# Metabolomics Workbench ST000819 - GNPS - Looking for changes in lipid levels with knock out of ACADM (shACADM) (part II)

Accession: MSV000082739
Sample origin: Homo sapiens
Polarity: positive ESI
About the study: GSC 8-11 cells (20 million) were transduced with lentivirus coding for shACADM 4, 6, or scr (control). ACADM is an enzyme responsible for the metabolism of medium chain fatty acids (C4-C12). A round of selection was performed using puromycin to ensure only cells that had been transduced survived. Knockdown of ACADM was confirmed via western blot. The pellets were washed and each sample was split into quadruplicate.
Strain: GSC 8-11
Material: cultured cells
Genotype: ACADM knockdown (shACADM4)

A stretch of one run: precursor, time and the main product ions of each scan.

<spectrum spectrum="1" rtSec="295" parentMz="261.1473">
<mz_values>98.9764 99.9815 124.1142 140.0036 141.0026 142.0870 158.9963 159.0302 159.9671 159.9987 160.0389 201.0237 201.0680 201.0939</mz_values>
<intensity_values>100 17 9 44 27 10 32 12 10 31 12 20 57 9</intensity_values>
</spectrum>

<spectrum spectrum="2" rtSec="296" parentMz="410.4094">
<mz_values>59.0634 132.1388 149.0200 150.0281 151.0323 167.0339 262.9842 322.3000 350.3563 375.2793 375.3039 393.2880 410.4125</mz_values>
<intensity_values>81 15 13 14 4 3 4 10 4 4 7 14 100</intensity_values>
</spectrum>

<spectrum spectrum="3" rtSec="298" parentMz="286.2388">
<mz_values>59.0635 79.0575 88.1106 109.1001 121.0999 205.1951 215.1765 223.2013 233.1906 251.1739 251.1981 269.2102 269.2452 286.2389</mz_values>
<intensity_values>9 6 6 5 7 5 12 5 15 5 73 100 10 48</intensity_values>
</spectrum>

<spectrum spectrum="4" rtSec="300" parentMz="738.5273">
<mz_values>184.0701 263.2663 285.2405 311.2556 313.2733 339.2867 549.4763 678.4662 680.5228 685.4764 703.4965 721.5010 738.5374</mz_values>
<intensity_values>7 2 10 26 35 12 2 2 2 5 8 18 100</intensity_values>
</spectrum>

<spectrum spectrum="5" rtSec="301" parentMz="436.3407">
<mz_values>71.0881 85.1060 113.1304 149.0241 167.0303 261.1452 275.1639 279.1588 376.2913 391.2797 419.2145 419.3172 419.3911 436.3376</mz_values>
<intensity_values>5 5 5 58 9 10 8 8 4 39 3 30 8 100</intensity_values>
</spectrum>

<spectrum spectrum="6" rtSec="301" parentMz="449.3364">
<mz_values>59.0635 431.3836 449.3358</mz_values>
<intensity_values>55 8 100</intensity_values>
</spectrum>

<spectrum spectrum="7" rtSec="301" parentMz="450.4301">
<mz_values>59.0628 60.0691 60.0833 109.1015 149.0251 397.3626 409.3698 432.3996 432.4214 433.3240 433.4006 450.4243</mz_values>
<intensity_values>48 3 4 3 3 4 3 10 4 11 49 100</intensity_values>
</spectrum>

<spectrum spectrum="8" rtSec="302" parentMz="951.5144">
<mz_values>204.0837 349.0037 366.1422 512.2071 520.5043 658.2432 674.5088 697.5012 844.5854 862.5976 862.6200 942.9881 943.0189 951.5215</mz_values>
<intensity_values>28 33 93 73 77 76 33 50 29 100 89 35 74 68</intensity_values>
</spectrum>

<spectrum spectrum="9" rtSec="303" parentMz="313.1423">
<mz_values>59.0665 91.0553 149.0233 205.0865 239.0684 278.2178 296.2018 296.2369 313.1429</mz_values>
<intensity_values>5 74 100 33 4 7 6 6 41</intensity_values>
</spectrum>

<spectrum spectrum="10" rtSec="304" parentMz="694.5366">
<mz_values>184.0717 579.5300 634.4275 636.4868 694.5348</mz_values>
<intensity_values>15 94 4 6 100</intensity_values>
</spectrum>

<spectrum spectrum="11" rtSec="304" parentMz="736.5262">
<mz_values>184.0722 678.5036</mz_values>
<intensity_values>17 100</intensity_values>
</spectrum>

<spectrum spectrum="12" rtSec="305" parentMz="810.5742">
<mz_values>184.0725 550.4871 678.5141 679.5000 752.5178 792.5738 810.5806</mz_values>
<intensity_values>14 9 6 12 100 7 88</intensity_values>
</spectrum>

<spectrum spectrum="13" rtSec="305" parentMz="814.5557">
<mz_values>311.2578 337.2724 339.2883 361.2715 363.2881 597.4872 598.4888 625.5132 682.5601 761.5118 779.5172 780.5207 797.5212 814.5497</mz_values>
<intensity_values>8 95 34 33 91 11 92 9 6 8 23 6 89 100</intensity_values>
</spectrum>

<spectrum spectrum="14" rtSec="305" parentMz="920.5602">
<mz_values>577.5181 643.5109 700.4931 858.4515 860.4673 903.4996 903.5373 920.5502</mz_values>
<intensity_values>100 10 7 4 20 16 57 29</intensity_values>
</spectrum>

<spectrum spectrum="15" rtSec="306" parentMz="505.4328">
<mz_values>59.0637 180.0819 231.1460 422.1965 427.3646 447.3777 487.3602 487.3794 505.4350</mz_values>
<intensity_values>23 2 2 2 2 3 2 12 100</intensity_values>
</spectrum>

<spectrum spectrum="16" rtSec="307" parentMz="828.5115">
<mz_values>551.4930 577.5158 811.4865 828.5186</mz_values>
<intensity_values>6 100 17 35</intensity_values>
</spectrum>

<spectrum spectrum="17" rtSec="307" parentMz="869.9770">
<mz_values>204.0849 366.1396 512.1772 512.2156 520.5045 577.5126 679.5051 700.4998 701.4900 724.4988 725.4792 838.9346 844.6338 869.9865</mz_values>
<intensity_values>34 100 22 27 39 31 13 48 50 18 18 19 14 67</intensity_values>
</spectrum>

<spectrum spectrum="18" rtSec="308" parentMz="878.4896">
<mz_values>366.1387 512.1970 520.5080 599.5035 600.5027 601.5072 678.5000 701.4978 820.5356 834.4805 860.6127 861.5275 869.9735 878.4841</mz_values>
<intensity_values>16 9 7 18 31 100 7 8 12 7 14 23 15 14</intensity_values>
</spectrum>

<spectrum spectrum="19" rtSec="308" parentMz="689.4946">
<mz_values>184.0717 495.4390 517.4184 641.4073 678.5040</mz_values>
<intensity_values>25 4 10 14 100</intensity_values>
</spectrum>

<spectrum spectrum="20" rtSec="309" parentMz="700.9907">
<mz_values>146.9811 184.0755 413.2056 495.4388 496.4405 517.4234 518.4265 540.4827 641.4146 642.4149 678.5118 700.9893</mz_values>
<intensity_values>27 4 5 31 11 66 26 6 97 37 6 100</intensity_values>
</spectrum>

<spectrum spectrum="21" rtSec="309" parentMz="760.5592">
<mz_values>184.0733 619.4661 641.4166 700.4865 702.5027</mz_values>
<intensity_values>21 7 7 58 100</intensity_values>
</spectrum>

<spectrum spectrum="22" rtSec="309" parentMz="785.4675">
<mz_values>495.4413 517.4214 600.4985 641.4150 700.4816 785.4601</mz_values>
<intensity_values>3 4 5 10 53 100</intensity_values>
</spectrum>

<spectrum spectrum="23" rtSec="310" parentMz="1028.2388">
<mz_values>426.0024 641.4053 678.5062 700.4894 968.4832 1028.2432</mz_values>
<intensity_values>16 6 85 100 31 32</intensity_values>
</spectrum>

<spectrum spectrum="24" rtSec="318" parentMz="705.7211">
<mz_values>184.0723 185.0755 340.3564 349.3460 366.3716</mz_values>
<intensity_values>84 25 87 11 100</intensity_values>
</spectrum>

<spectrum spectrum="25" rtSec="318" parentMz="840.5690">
<mz_values>337.2734 339.2875 363.2886 365.3033 387.2872 389.3038 563.5007 623.4968 624.5031 651.5259 787.5209 805.5341 823.5375 840.5633</mz_values>
<intensity_values>23 50 37 7 42 23 11 12 100 5 5 15 66 87</intensity_values>
</spectrum>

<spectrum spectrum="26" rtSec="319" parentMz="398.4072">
<mz_values>59.0637 340.3574 381.3433 381.3695 398.4087</mz_values>
<intensity_values>100 42 6 9 69</intensity_values>
</spectrum>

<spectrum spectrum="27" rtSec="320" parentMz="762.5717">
<mz_values>184.0726 704.5179 762.5708</mz_values>
<intensity_values>15 100 28</intensity_values>
</spectrum>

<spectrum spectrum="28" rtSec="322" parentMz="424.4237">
<mz_values>59.0642 239.1491 407.3379 424.4251</mz_values>
<intensity_values>100 8 5 79</intensity_values>
</spectrum>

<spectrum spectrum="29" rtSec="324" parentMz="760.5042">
<mz_values>184.0717 575.4990 760.5150</mz_values>
<intensity_values>11 100 79</intensity_values>
</spectrum>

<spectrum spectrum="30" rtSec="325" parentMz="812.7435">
<mz_values>184.0723 754.5330</mz_values>
<intensity_values>10 100</intensity_values>
</spectrum>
